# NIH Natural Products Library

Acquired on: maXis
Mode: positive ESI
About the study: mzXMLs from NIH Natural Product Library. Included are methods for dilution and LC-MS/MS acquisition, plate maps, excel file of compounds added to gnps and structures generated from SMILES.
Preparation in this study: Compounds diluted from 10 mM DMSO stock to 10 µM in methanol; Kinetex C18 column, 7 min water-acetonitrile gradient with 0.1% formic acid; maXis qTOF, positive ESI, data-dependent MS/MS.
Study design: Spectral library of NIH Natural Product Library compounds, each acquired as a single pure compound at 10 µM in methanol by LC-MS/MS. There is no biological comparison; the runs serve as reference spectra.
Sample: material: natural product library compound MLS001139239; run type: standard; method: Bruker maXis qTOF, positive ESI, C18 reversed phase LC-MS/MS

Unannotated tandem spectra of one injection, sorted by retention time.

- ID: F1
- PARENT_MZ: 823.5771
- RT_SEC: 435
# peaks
823.573 [999]
240.152 [331]
522.996 [305]
262.879 [298]
323.244 [285]
158.966 [260]
325.254 [253]
350.948 [253]
381.178 [253]
208.944 [246]

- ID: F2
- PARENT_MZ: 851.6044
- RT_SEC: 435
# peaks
851.599 [999]
680.727 [401]
216.928 [394]
269.853 [394]
537.429 [335]
537.380 [328]
588.381 [328]
226.944 [321]
538.396 [306]
583.227 [292]

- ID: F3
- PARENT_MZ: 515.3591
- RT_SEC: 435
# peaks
515.358 [999]
427.294 [162]
207.067 [155]
161.063 [151]
313.277 [151]
145.010 [144]
172.118 [144]
184.890 [144]
314.843 [144]
513.409 [136]

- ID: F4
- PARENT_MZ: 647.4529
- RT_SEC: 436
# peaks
335.218 [999]
647.461 [419]
184.893 [196]
284.878 [192]
612.501 [172]
357.827 [165]
503.924 [165]
319.113 [161]
335.382 [161]
336.230 [161]

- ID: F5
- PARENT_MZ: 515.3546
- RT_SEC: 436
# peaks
515.355 [999]
470.345 [599]
164.088 [589]
121.071 [460]
475.088 [460]
183.068 [410]
243.867 [400]
236.205 [390]
331.099 [380]
262.866 [360]

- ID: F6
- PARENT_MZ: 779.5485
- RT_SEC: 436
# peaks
779.554 [999]
598.699 [422]
654.714 [357]
309.130 [349]
371.153 [349]
239.052 [341]
310.181 [341]
367.197 [333]
298.793 [325]
380.797 [325]

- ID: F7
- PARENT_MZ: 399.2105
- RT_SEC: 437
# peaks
243.073 [999]
399.212 [616]
165.078 [413]
245.071 [383]
371.156 [360]
141.975 [353]
301.137 [353]
138.082 [346]
397.169 [323]
283.274 [308]

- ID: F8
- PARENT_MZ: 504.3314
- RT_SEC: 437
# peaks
501.367 [999]
502.376 [936]
236.127 [835]
218.121 [771]
472.541 [771]
161.063 [670]
190.126 [670]
392.218 [670]
191.068 [632]
182.049 [619]

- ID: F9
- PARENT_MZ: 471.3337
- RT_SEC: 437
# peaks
471.333 [999]
245.268 [243]
149.091 [234]
356.247 [197]
413.274 [188]
172.107 [179]
462.347 [179]
133.062 [165]
119.953 [147]
178.094 [147]

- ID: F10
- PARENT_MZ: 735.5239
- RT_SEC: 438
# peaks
735.521 [999]
707.256 [127]
533.177 [120]
156.954 [105]
107.967 [96]
689.374 [93]
226.952 [91]
381.329 [91]
559.817 [91]
400.221 [88]

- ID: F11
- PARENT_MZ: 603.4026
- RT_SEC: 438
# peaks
270.157 [999]
353.208 [945]
362.211 [945]
601.327 [945]
294.174 [817]
411.920 [799]
310.104 [781]
197.913 [763]
269.144 [763]
405.254 [763]

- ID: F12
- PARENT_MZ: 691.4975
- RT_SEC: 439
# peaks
691.493 [999]
605.427 [180]
689.442 [135]
277.150 [99]
401.341 [95]
283.257 [93]
461.128 [93]
496.313 [91]
266.954 [89]
485.745 [89]

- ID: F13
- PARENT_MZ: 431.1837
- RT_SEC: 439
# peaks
311.295 [999]
211.105 [457]
429.322 [440]
161.022 [423]
145.972 [347]
308.162 [339]
163.003 [322]
185.888 [322]
311.335 [322]
312.301 [313]

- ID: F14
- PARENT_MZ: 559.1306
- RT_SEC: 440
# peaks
485.552 [999]
559.133 [904]
319.145 [872]
144.079 [824]
475.175 [777]
174.013 [729]
288.913 [650]
506.326 [650]
321.953 [619]
466.688 [619]

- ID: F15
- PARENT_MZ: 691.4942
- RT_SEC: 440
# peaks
691.494 [999]
658.810 [218]
269.951 [203]
382.359 [191]
177.099 [184]
217.009 [180]
123.041 [172]
309.281 [168]
315.189 [168]
317.167 [168]

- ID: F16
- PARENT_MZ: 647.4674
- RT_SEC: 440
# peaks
647.469 [999]
561.395 [164]
337.255 [118]
610.335 [111]
252.992 [102]
352.859 [102]
238.916 [100]
366.314 [93]
644.406 [93]
577.376 [89]

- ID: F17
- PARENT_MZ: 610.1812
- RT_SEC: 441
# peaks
299.063 [999]
310.317 [988]
607.330 [788]
200.948 [655]
561.966 [644]
105.072 [544]
356.076 [544]
312.319 [500]
357.074 [488]
433.168 [488]

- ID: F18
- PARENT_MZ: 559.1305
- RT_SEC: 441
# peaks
559.138 [999]
179.104 [600]
222.949 [587]
291.119 [562]
237.905 [549]
471.291 [549]
120.101 [524]
199.976 [524]
289.908 [524]
308.221 [487]

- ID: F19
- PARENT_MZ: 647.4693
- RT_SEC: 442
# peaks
647.468 [999]
561.381 [145]
373.245 [126]
184.901 [115]
226.110 [110]
243.938 [108]
309.995 [108]
357.906 [106]
604.410 [101]
644.876 [101]

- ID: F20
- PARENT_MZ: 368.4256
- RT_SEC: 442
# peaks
277.071 [999]
334.690 [899]
207.978 [839]
324.332 [799]
237.077 [779]
267.002 [779]
347.711 [739]
276.054 [719]
344.168 [719]
120.848 [699]

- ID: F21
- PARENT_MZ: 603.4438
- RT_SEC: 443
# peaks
603.444 [999]
369.188 [108]
274.139 [106]
361.159 [105]
542.342 [105]
246.158 [103]
347.147 [103]
173.132 [97]
422.735 [97]
266.148 [95]

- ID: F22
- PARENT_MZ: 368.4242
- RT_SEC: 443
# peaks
368.429 [999]
366.395 [249]
318.089 [244]
320.100 [239]
366.352 [230]
124.936 [220]
108.864 [211]
351.197 [192]
145.101 [183]
245.018 [169]

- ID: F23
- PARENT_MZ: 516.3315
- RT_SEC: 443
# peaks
202.121 [999]
248.133 [946]
404.210 [913]
266.139 [709]
267.148 [656]
171.111 [612]
133.069 [591]
339.238 [591]
174.128 [580]
344.182 [559]

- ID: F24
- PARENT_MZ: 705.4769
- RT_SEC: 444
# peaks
501.028 [999]
368.293 [978]
372.215 [978]
565.146 [978]
201.140 [956]
562.726 [956]
282.952 [934]
250.917 [913]
248.166 [848]
471.818 [848]

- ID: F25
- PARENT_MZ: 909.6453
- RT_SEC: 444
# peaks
909.654 [999]
395.267 [149]
456.314 [137]
360.883 [134]
907.622 [134]
516.932 [131]
489.318 [125]
690.392 [125]
216.921 [121]
417.330 [121]

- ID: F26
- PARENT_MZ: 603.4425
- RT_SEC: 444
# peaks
603.446 [999]
213.116 [300]
195.051 [295]
516.105 [285]
123.121 [259]
200.145 [254]
371.202 [254]
517.362 [254]
212.146 [243]
401.221 [243]

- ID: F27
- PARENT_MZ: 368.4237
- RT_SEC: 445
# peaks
368.424 [999]
168.980 [240]
145.110 [217]
194.157 [212]
336.079 [207]
182.899 [198]
292.064 [198]
278.076 [193]
167.983 [174]
133.025 [155]

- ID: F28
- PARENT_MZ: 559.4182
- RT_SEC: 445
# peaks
559.414 [999]
515.463 [143]
544.255 [135]
231.984 [128]
175.031 [115]
352.815 [115]
501.287 [113]
225.889 [110]
445.286 [110]
404.985 [103]

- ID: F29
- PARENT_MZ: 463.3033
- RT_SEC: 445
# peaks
145.022 [999]
219.073 [999]
332.124 [942]
309.165 [923]
447.173 [792]
270.311 [773]
226.011 [754]
184.031 [735]
223.086 [716]
320.868 [679]

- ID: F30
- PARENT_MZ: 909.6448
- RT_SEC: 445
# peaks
909.649 [999]
273.185 [190]
357.819 [183]
255.929 [169]
305.150 [165]
656.396 [162]
226.958 [158]
608.773 [158]
283.267 [155]
430.918 [155]

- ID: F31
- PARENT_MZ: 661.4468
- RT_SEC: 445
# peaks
661.455 [999]
571.462 [195]
129.990 [157]
346.781 [152]
618.402 [137]
638.026 [132]
385.163 [129]
309.218 [126]
628.405 [120]
553.267 [117]

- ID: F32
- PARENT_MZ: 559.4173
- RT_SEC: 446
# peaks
559.413 [999]
283.275 [146]
112.046 [136]
347.835 [134]
162.986 [126]
391.880 [121]
302.198 [119]
342.234 [117]
301.219 [114]
552.047 [104]

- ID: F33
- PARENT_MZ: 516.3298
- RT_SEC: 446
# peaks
266.137 [999]
248.133 [668]
456.322 [570]
238.136 [454]
139.851 [437]
184.892 [413]
508.088 [404]
104.122 [388]
202.113 [388]
249.139 [380]

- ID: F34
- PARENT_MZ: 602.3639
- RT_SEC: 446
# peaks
544.376 [999]
602.367 [938]
491.279 [876]
275.141 [839]
279.199 [814]
570.863 [789]
346.781 [777]
176.102 [679]
184.088 [641]
332.869 [641]

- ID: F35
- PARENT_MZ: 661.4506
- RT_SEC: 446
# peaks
661.454 [999]
518.836 [462]
264.933 [446]
659.393 [446]
209.076 [421]
407.132 [413]
302.272 [396]
352.120 [363]
610.597 [363]
175.129 [355]

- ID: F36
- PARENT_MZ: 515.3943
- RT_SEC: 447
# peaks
515.395 [999]
508.892 [106]
257.250 [100]
408.109 [96]
143.023 [91]
175.108 [87]
255.236 [86]
202.127 [82]
220.132 [76]
459.404 [76]

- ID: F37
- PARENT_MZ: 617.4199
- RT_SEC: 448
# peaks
617.428 [999]
319.231 [341]
259.156 [335]
310.325 [335]
615.580 [329]
313.264 [322]
558.397 [310]
333.160 [303]
184.896 [272]
401.318 [272]

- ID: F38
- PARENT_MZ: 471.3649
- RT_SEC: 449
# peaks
471.367 [999]
172.117 [130]
324.885 [113]
116.062 [109]
329.334 [109]
400.819 [104]
202.133 [95]
354.421 [93]
302.023 [84]
296.308 [80]

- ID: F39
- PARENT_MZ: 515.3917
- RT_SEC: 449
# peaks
515.391 [999]
200.890 [452]
474.339 [444]
203.102 [436]
184.896 [389]
182.891 [325]
428.130 [301]
512.846 [301]
257.250 [293]
259.137 [293]

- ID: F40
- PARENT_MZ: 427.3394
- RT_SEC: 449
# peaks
427.338 [999]
421.991 [146]
273.716 [133]
389.248 [133]
186.932 [120]
246.039 [113]
373.242 [108]
248.987 [90]
274.157 [90]
392.242 [85]

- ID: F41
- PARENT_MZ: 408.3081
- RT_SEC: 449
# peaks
250.182 [999]
235.019 [422]
264.194 [422]
150.085 [388]
164.101 [362]
187.073 [362]
179.958 [344]
221.184 [344]
178.118 [336]
136.071 [319]

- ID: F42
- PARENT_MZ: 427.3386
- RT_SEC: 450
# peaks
427.339 [999]
341.218 [142]
121.067 [137]
242.294 [134]
214.248 [126]
425.494 [126]
326.702 [107]
280.167 [104]
111.048 [96]
266.769 [96]

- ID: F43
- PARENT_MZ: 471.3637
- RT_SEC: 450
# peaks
471.366 [999]
256.238 [216]
116.044 [189]
421.799 [170]
308.781 [166]
285.113 [151]
452.467 [151]
460.193 [151]
367.218 [148]
119.994 [144]

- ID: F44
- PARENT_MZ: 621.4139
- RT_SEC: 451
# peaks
621.416 [999]
340.358 [363]
584.366 [329]
223.949 [301]
183.068 [296]
133.083 [262]
311.294 [262]
180.078 [257]
618.947 [246]
158.953 [234]

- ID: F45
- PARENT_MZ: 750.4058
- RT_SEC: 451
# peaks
709.379 [999]
711.383 [727]
710.385 [425]
693.352 [209]
695.346 [203]
694.355 [176]
712.381 [172]
387.213 [97]
487.188 [93]
653.326 [87]

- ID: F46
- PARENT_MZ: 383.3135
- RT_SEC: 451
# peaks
383.311 [999]
228.992 [152]
157.051 [146]
309.214 [129]
116.054 [123]
315.878 [121]
272.111 [115]
358.087 [93]
249.252 [90]
181.842 [87]

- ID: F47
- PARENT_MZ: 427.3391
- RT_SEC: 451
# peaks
427.339 [999]
247.295 [293]
199.060 [272]
425.243 [241]
314.684 [230]
205.078 [220]
371.141 [220]
383.208 [199]
311.295 [188]
220.944 [183]

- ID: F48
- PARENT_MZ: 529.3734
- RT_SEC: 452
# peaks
529.379 [999]
354.956 [218]
196.086 [214]
96.868 [210]
283.257 [193]
123.112 [185]
260.166 [185]
468.732 [181]
342.262 [177]
313.132 [160]

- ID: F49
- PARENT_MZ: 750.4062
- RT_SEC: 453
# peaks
709.379 [999]
710.385 [474]
711.378 [473]
693.347 [240]
712.380 [190]
694.352 [182]
695.348 [160]
696.351 [90]
713.385 [63]
631.433 [57]

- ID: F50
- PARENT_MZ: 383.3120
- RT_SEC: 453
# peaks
383.307 [999]
344.075 [548]
105.068 [537]
115.053 [526]
157.093 [494]
144.081 [451]
142.977 [430]
324.319 [344]
274.947 [301]

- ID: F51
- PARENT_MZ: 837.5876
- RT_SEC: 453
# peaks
837.591 [999]
226.951 [427]
672.425 [348]
677.804 [303]
386.201 [281]
255.232 [270]
556.834 [270]
775.469 [258]
158.965 [247]
295.721 [247]

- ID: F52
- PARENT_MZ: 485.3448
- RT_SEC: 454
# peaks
485.344 [999]
200.860 [525]
177.106 [484]
227.125 [433]
408.250 [391]
167.011 [340]
186.884 [330]
314.196 [268]
297.277 [258]
176.950 [247]

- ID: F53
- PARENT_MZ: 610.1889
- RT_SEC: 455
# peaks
355.069 [999]
299.059 [846]
285.009 [724]
283.257 [656]
284.262 [557]
223.093 [450]
602.735 [389]
147.062 [351]
607.421 [351]
172.107 [336]

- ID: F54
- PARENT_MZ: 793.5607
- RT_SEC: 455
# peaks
793.562 [999]
537.399 [217]
711.369 [177]
344.215 [146]
279.074 [144]
184.901 [129]
195.103 [127]
694.302 [127]
261.930 [124]
279.147 [124]

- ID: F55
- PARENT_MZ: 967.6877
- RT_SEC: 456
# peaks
967.684 [999]
454.080 [195]
324.331 [182]
422.329 [175]
226.957 [162]
898.476 [162]
184.885 [159]
438.774 [152]
580.699 [149]
310.180 [146]

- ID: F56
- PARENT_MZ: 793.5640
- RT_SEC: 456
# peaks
793.558 [999]
709.376 [355]
790.567 [343]
729.552 [289]
218.165 [283]
243.851 [283]
431.165 [277]
237.150 [271]
297.092 [265]
633.037 [265]

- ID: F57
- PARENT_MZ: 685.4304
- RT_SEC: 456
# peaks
685.433 [999]
190.917 [471]
683.450 [471]
243.127 [407]
622.416 [378]
420.899 [371]
351.272 [342]
481.267 [342]
367.125 [335]
419.190 [328]

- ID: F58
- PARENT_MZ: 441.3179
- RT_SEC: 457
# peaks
441.317 [999]
184.890 [521]
267.719 [504]
353.761 [376]
377.247 [376]
327.209 [341]
439.254 [341]
236.042 [324]
438.412 [316]
191.049 [282]

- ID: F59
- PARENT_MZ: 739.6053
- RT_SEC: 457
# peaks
381.299 [999]
382.298 [325]
385.235 [170]
226.951 [154]
737.503 [109]
708.945 [82]
129.983 [76]
158.970 [75]
279.125 [71]
736.475 [71]

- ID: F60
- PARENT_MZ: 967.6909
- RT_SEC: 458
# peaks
967.693 [999]
320.177 [209]
225.085 [191]
644.598 [191]
184.880 [182]
388.843 [182]
538.400 [182]
299.161 [178]
965.783 [178]
330.924 [173]

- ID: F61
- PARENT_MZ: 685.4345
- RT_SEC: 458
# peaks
685.437 [999]
158.963 [884]
683.434 [701]
184.889 [557]
679.324 [528]
283.270 [461]
381.309 [423]
682.404 [423]
225.070 [403]
481.233 [394]

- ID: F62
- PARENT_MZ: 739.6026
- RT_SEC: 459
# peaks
381.299 [999]
385.234 [274]
382.297 [269]
737.503 [158]
698.537 [145]
225.063 [142]
683.340 [142]
129.985 [137]
601.291 [132]
386.268 [129]

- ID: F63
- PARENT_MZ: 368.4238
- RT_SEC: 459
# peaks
368.424 [999]
313.142 [195]
324.324 [160]
264.090 [140]
248.994 [133]
306.079 [133]
283.270 [130]
366.009 [130]
349.041 [124]
302.098 [120]

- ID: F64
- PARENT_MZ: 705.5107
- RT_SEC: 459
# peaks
705.512 [999]
226.949 [326]
703.493 [144]
464.257 [136]
199.068 [130]
191.996 [128]
679.484 [128]
324.299 [122]
158.968 [117]
219.105 [117]

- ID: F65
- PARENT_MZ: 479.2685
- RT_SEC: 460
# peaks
479.267 [999]
334.926 [109]
204.101 [93]
156.962 [87]
153.088 [80]
132.986 [76]
414.116 [72]
477.377 [70]
178.968 [68]
201.121 [68]

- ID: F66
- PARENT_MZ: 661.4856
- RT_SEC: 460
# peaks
661.485 [999]
647.704 [125]
551.318 [110]
181.145 [102]
184.889 [98]
659.412 [98]
441.233 [97]
372.019 [93]
396.740 [89]
313.192 [87]

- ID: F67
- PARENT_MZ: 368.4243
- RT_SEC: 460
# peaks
368.428 [999]
296.181 [240]
140.822 [205]
320.089 [192]
321.089 [192]
324.328 [188]
362.692 [183]
351.100 [179]
251.081 [175]
249.088 [170]

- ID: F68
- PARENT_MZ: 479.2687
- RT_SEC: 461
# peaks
479.266 [999]
402.099 [173]
206.812 [162]
227.198 [155]
313.178 [152]
281.869 [148]
337.880 [148]
215.038 [134]
327.167 [134]
176.015 [117]

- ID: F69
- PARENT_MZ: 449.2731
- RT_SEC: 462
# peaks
447.302 [999]
449.272 [879]
361.156 [543]
337.167 [521]
184.884 [489]
170.997 [413]
216.975 [413]
321.750 [391]
184.912 [369]
188.106 [358]

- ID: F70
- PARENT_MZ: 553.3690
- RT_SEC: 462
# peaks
551.406 [999]
550.641 [978]
520.328 [425]
201.110 [390]
553.365 [369]
478.222 [361]
283.298 [340]
371.053 [333]
238.139 [326]
283.100 [319]

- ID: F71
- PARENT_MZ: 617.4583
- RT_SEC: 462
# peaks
617.462 [999]
577.341 [130]
614.469 [90]
232.964 [89]
146.965 [87]
184.937 [85]
582.338 [85]
170.942 [81]
186.961 [81]
227.195 [80]

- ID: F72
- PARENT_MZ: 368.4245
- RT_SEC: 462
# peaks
368.424 [999]
320.088 [175]
264.178 [149]
229.035 [145]
282.270 [139]
351.120 [126]
322.067 [116]
204.045 [113]
277.074 [100]
324.039 [100]

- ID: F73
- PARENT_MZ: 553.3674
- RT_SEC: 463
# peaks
551.411 [999]
550.632 [980]
551.363 [779]
551.633 [687]
149.064 [541]
346.791 [513]
108.018 [495]
284.262 [449]
268.863 [431]
327.310 [412]

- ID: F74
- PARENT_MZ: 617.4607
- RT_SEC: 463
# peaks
617.458 [999]
577.327 [989]
240.952 [303]
409.151 [276]
241.965 [262]
591.395 [211]
578.345 [194]
344.973 [170]
302.060 [167]
579.340 [167]

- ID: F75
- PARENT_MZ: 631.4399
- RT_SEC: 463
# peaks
631.433 [999]
205.087 [260]
520.281 [244]
141.072 [148]
592.456 [148]
397.279 [145]
561.258 [142]
251.091 [139]
279.334 [136]
575.387 [136]

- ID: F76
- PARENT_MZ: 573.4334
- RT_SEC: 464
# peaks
573.433 [999]
560.004 [123]
371.148 [119]
240.953 [105]
279.191 [105]
310.713 [105]
476.784 [105]
123.118 [103]
205.080 [103]
212.889 [103]

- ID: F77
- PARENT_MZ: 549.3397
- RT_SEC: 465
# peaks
489.319 [999]
549.338 [833]
207.069 [650]
225.069 [650]
351.880 [491]
179.070 [412]
165.052 [404]
163.071 [380]
545.777 [380]
151.073 [373]

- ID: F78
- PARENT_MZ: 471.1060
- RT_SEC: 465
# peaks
172.115 [999]
116.051 [562]
128.143 [255]
270.029 [188]
150.990 [155]
288.036 [155]
145.189 [145]
129.113 [136]
117.055 [126]
133.982 [126]

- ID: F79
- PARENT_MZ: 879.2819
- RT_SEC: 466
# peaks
471.107 [999]
473.103 [538]
172.116 [442]
472.108 [265]
474.107 [111]
116.052 [102]
286.036 [76]
173.119 [55]
475.105 [54]
128.142 [41]

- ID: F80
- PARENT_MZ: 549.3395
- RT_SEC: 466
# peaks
225.073 [999]
489.309 [607]
377.197 [587]
207.062 [526]
189.060 [520]
103.978 [432]
298.341 [432]
179.072 [425]
161.060 [398]
438.220 [398]

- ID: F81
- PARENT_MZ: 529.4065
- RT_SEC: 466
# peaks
529.408 [999]
527.333 [243]
284.270 [188]
121.108 [182]
115.019 [169]
123.114 [156]
184.893 [150]
382.305 [150]
279.099 [137]
105.003 [131]

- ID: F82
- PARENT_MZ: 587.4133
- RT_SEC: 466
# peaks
587.413 [999]
585.399 [142]
274.889 [136]
310.314 [133]
585.352 [133]
227.066 [126]
281.297 [126]
549.687 [126]
584.876 [123]
226.961 [117]

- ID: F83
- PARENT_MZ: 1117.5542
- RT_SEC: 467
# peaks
471.106 [999]
473.104 [547]
172.116 [517]
472.111 [218]
474.105 [197]
116.052 [130]
286.036 [93]
475.097 [86]
173.120 [72]
174.111 [70]

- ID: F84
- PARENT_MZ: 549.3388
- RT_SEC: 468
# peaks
225.075 [999]
549.339 [912]
162.062 [721]
207.062 [714]
167.066 [666]
438.213 [619]
179.075 [587]
489.300 [491]
185.080 [484]
139.078 [412]

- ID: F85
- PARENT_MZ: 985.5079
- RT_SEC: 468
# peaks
471.106 [999]
172.116 [515]
473.103 [459]
472.112 [203]
474.108 [136]
116.056 [126]
286.035 [121]
128.142 [96]
320.868 [88]
475.086 [71]

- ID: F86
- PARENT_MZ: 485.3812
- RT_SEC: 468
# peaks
485.378 [999]
259.034 [478]
128.061 [309]
122.094 [266]
273.086 [260]
175.139 [254]
226.248 [242]
483.318 [236]
184.899 [230]
295.195 [230]

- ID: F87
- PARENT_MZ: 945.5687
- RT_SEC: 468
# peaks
537.396 [999]
227.077 [420]
431.158 [257]
538.397 [250]
226.951 [238]
943.705 [200]
430.930 [166]
413.800 [160]
610.734 [153]
129.983 [138]

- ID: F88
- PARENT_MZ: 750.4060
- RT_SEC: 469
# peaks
709.382 [999]
710.384 [504]
711.380 [470]
712.382 [301]
693.353 [191]
695.357 [98]
694.352 [71]
696.355 [52]
387.204 [51]
653.314 [44]

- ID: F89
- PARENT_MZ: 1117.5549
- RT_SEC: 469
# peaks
471.104 [999]
473.101 [718]
172.116 [484]
472.109 [206]
537.394 [121]
474.107 [121]
116.053 [98]
288.036 [81]
397.157 [78]
475.103 [78]

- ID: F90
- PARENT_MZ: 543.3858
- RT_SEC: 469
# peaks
543.391 [999]
540.396 [589]
219.002 [358]
188.081 [347]
184.887 [335]
270.203 [312]
371.168 [312]
234.946 [306]
207.972 [300]
164.121 [289]

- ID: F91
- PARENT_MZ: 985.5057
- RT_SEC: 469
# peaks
471.102 [999]
172.116 [693]
473.104 [650]
116.052 [318]
472.109 [243]
474.109 [219]
288.036 [176]
173.120 [158]
982.681 [150]
983.752 [128]

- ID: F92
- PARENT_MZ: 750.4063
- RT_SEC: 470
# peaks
709.381 [999]
711.385 [542]
710.383 [488]
712.382 [305]
693.350 [200]
695.352 [129]
694.355 [90]
696.354 [89]
653.319 [60]
713.382 [52]

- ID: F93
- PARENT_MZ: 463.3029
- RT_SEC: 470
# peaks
351.179 [999]
394.235 [505]
354.200 [484]
100.962 [474]
197.150 [443]
413.914 [443]
139.035 [433]
285.086 [412]
461.333 [412]
182.893 [402]

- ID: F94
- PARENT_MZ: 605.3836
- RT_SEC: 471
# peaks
537.396 [999]
538.400 [494]
603.414 [367]
539.388 [268]
223.008 [198]
226.952 [184]
135.111 [180]
541.399 [176]
395.010 [169]
221.101 [162]

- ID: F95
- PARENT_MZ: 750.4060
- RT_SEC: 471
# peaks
709.381 [999]
711.383 [635]
710.384 [498]
712.382 [296]
693.347 [235]
694.349 [88]
695.349 [84]
713.383 [82]
653.312 [63]
696.356 [48]

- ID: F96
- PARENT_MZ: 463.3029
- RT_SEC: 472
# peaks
141.057 [999]
463.303 [508]
299.048 [448]
291.096 [431]
286.152 [388]
232.127 [379]
247.029 [362]
284.794 [362]
387.914 [327]
351.172 [310]

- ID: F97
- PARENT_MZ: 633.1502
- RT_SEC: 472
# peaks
633.147 [999]
248.128 [426]
149.021 [366]
221.113 [295]
363.937 [295]
174.145 [279]
128.111 [262]
594.814 [262]
331.128 [257]
487.735 [257]

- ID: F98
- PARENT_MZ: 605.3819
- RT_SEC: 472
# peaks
537.397 [999]
538.402 [555]
603.399 [333]
539.402 [262]
133.982 [168]
521.522 [155]
233.189 [151]
395.192 [148]
535.031 [148]
295.086 [141]

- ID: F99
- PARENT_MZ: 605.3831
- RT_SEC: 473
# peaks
537.391 [999]
538.399 [319]
539.388 [313]
407.207 [149]
492.299 [144]
537.316 [144]
540.390 [138]
210.090 [114]
227.126 [114]
323.118 [114]

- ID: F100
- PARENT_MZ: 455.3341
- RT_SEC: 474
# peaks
455.331 [999]
382.110 [381]
453.551 [319]
340.938 [278]
186.890 [229]
